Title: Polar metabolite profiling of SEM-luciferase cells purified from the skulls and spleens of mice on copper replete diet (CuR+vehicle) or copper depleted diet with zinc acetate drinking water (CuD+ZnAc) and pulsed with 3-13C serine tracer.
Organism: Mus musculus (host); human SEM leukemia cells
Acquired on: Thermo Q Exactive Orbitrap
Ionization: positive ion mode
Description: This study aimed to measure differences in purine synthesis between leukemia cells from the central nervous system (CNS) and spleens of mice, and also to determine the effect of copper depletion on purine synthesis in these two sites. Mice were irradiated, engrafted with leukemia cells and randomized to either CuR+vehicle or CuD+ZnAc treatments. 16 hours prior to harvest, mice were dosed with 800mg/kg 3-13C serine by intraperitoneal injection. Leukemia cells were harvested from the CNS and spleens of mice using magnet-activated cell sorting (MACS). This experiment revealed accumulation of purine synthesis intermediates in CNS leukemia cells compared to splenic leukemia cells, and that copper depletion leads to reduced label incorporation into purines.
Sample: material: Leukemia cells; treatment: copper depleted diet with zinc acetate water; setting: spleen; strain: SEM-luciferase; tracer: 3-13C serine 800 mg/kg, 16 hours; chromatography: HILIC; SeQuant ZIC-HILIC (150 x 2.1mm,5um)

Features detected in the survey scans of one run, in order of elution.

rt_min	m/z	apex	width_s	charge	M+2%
8.97	350.310	1.8e5	170	-	-
8.97	207.016	1.7e5	32	-	-
8.97	219.992	1.7e5	11	-	-
8.97	665.431	1.6e5	37	-	-
8.97	788.583	1.4e5	9	-	-
8.97	160.096	1.3e5	29	-	-
8.97	810.569	1.3e5	51	-	-
8.97	750.375	1.2e5	8	-	-
8.98	306.063	5.7e5	14	-	-
8.98	309.067	3.0e5	16	-	-
8.98	472.101	2.9e5	70	-	-
8.98	216.083	2.1e5	51	-	-
8.98	112.086	1.8e5	10	-	-
8.98	429.039	1.6e5	21	-	-
8.98	386.143	1.3e5	15	-	-
8.98	473.235	1.3e5	12	-	-
9.00	407.060	2.2e5	43	-	-
9.00	141.065	2.1e5	49	-	-
9.00	411.355	1.7e5	115	-	-
9.00	614.449	1.6e5	32	-	-
9.00	256.169	1.4e5	23	-	-
9.00	436.083	1.3e5	12	-	-
9.00	294.105	1.2e5	9	-	-
9.02	475.019	3.8e5	18	-	-
9.02	505.000	2.0e5	12	-	-
9.02	442.338	1.7e5	184	-	-
9.02	345.063	1.5e5	15	-	-
9.02	133.079	1.3e5	18	-	-
9.04	73.076	2.3e5	39	-	-
9.04	552.991	1.8e5	9	-	-
9.04	529.014	1.4e5	10	-	-
9.04	472.310	1.4e5	13	-	-
9.04	158.117	1.2e5	14	-	-
9.04	391.016	1.2e5	5	-	-
9.04	155.044	1.2e5	9	-	-
9.04	103.058	1.2e5	13	-	-
9.04	123.080	1.1e5	14	-	-
9.04	178.158	1.1e5	10	-	-
9.06	394.961	2.1e5	12	-	-
9.06	248.071	1.2e5	8	-	-
